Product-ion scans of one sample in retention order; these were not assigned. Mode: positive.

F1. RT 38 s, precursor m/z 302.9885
strong (>30%): 122.9246
medium (5-30%): 136.9403 148.9403 166.9510 183.0500
weak (<5%): 192.0555 200.9827

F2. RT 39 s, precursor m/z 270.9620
strong (>30%): 136.9404 180.9309 270.9657
medium (5-30%): 94.9298 136.9584 148.9402 164.9353 166.9334 176.9354 180.9493 190.9342 192.9302 210.9409 252.9540

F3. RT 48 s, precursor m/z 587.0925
strong (>30%): 169.0349 187.0451 275.0251 287.0252 305.0354 395.0681
medium (5-30%): 181.0352 195.0502 213.0244 213.0602 239.0403 377.0581 394.9819 407.0310

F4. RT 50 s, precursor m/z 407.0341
strong (>30%): 215.0165
medium (5-30%): 117.0397 119.0191 127.0241 145.0347 185.0660 189.0245 195.0504 211.0456 213.0611 239.0402 257.0508 301.0407
weak (<5%): 157.0713

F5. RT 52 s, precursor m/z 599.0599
strong (>30%): 145.0347 185.0662 195.0503 213.0609 215.0165 239.0401 257.0505 301.0405 371.0091 389.0204 407.0308
medium (5-30%): 189.0244 211.0455 283.0295

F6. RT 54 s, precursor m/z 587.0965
strong (>30%): 169.0349 275.0250 287.0252 395.0670
medium (5-30%): 136.0616 187.0452 189.0243 195.0502 199.0453 213.0245 231.0361 293.0350 305.0336 407.0307

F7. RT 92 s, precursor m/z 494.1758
strong (>30%): 188.0708 205.0973
medium (5-30%): 146.0601

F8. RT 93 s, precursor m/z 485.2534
strong (>30%): 188.0708 205.0974
medium (5-30%): 144.0812 146.0603 166.0864 281.1134
weak (<5%): 120.0808 235.1081

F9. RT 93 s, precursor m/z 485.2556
strong (>30%): 188.0707 205.0973
medium (5-30%): 120.0810 146.0600 166.0864 281.1136
weak (<5%): 144.0812

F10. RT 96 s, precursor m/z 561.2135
strong (>30%): 188.0708 205.0974
medium (5-30%): 146.0601

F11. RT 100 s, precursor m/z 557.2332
strong (>30%): 188.0708 205.0974
medium (5-30%): 146.0602

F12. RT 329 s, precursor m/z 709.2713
strong (>30%): 259.1078 301.1186 319.1291
medium (5-30%): 204.0661 337.1397
weak (<5%): 255.1134 323.1024

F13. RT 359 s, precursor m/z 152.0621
strong (>30%): 152.0623
medium (5-30%): 88.0044 97.0097
weak (<5%): 69.0703 78.9993 79.0182 91.8870 100.0139 111.0205 115.9642 116.9723 133.9749 138.9804

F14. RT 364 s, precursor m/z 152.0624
strong (>30%): 88.0044 97.0098 115.9643 152.0625
medium (5-30%): 78.9990 111.0204 133.9750 138.9801
weak (<5%): 91.8898

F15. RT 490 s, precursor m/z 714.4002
strong (>30%): 267.0681 349.1462 367.1570 385.1677
medium (5-30%): 245.0470 257.0834 266.0587 271.0629 284.0702 285.0784 332.1438 348.1397 366.1507 384.1708

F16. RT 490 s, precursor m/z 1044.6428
strong (>30%): 267.0682 349.1471 367.1569 385.1670
medium (5-30%): 245.0469 266.0608 284.0710 285.0784 332.1449 348.1423 350.1563 366.1503 438.1719 478.2014

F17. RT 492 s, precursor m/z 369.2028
strong (>30%): 369.2007
medium (5-30%): 67.0548 81.0700 91.8881 95.0857 109.1013 119.0861 121.1009 133.1007 135.1168 241.1959 259.2064 277.2169 351.2548

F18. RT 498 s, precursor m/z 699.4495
strong (>30%): 353.2304 369.1975 369.2256
medium (5-30%): 91.8888 229.0755

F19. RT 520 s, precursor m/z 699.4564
strong (>30%): 281.1361 353.2302 369.1953 369.2274 387.2067
medium (5-30%): 91.8888 195.0997 229.0752 333.1750 351.1844
weak (<5%): 211.0636 247.0852 353.1861

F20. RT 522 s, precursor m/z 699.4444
strong (>30%): 281.1367 353.2305 369.1999 369.2285 387.2067
medium (5-30%): 91.8864 179.1070 195.1160 229.0757 333.1761 351.1852 363.7961 439.5134 566.8951

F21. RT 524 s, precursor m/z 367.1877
strong (>30%): 367.1926
medium (5-30%): 62.0393 71.0442 91.8902 107.0856 275.2007 319.2220 351.0847

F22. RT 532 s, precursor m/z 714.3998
strong (>30%): 245.0475 385.1678
medium (5-30%): 55.9350 227.0371 228.0447 245.0708 246.0500 257.0479 273.0411 275.0576 332.1448 349.1451 366.1514 367.1571

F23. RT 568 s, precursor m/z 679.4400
strong (>30%): 351.2144
medium (5-30%): 195.0993 335.1843 367.2455

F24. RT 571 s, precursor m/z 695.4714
strong (>30%): 351.2159 367.2459
medium (5-30%): 147.9651 195.0998 346.7469 351.2722
weak (<5%): 58.0333 62.0131 101.9882

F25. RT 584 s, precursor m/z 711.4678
strong (>30%): 195.0993 295.1519 351.2147 383.2407
medium (5-30%): 245.0471 335.2202 383.1538
weak (<5%): 295.1174

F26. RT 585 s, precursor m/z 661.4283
strong (>30%): 333.2039 351.2148
medium (5-30%): 195.0997 333.2430

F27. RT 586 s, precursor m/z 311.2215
strong (>30%): 125.0962 163.1118 275.2006 293.2112 311.2197
medium (5-30%): 67.0546 71.0859 81.0701 83.0857 95.0492 95.0856 97.1013 107.0856 109.1014

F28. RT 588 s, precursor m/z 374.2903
strong (>30%): 333.2043
medium (5-30%): 98.9844 139.1117 174.9931 293.2117 310.7286 311.2224
weak (<5%): 133.0998 135.0100 168.1989 185.0545 334.1451

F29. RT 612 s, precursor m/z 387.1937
strong (>30%): 175.0157 331.1310
medium (5-30%): 57.0704 71.0496 83.0494 101.0599 231.0783 275.0680 387.1934

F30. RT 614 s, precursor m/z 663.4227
strong (>30%): 351.1919
medium (5-30%): 213.0799 229.0752 243.0907 333.1739 369.1952
weak (<5%): 231.0897

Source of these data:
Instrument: Q Exactive
Extract: methanol-water 1:1
Material: Tomato
Method: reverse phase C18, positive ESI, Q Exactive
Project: Burger ingredients common human diet
Tags: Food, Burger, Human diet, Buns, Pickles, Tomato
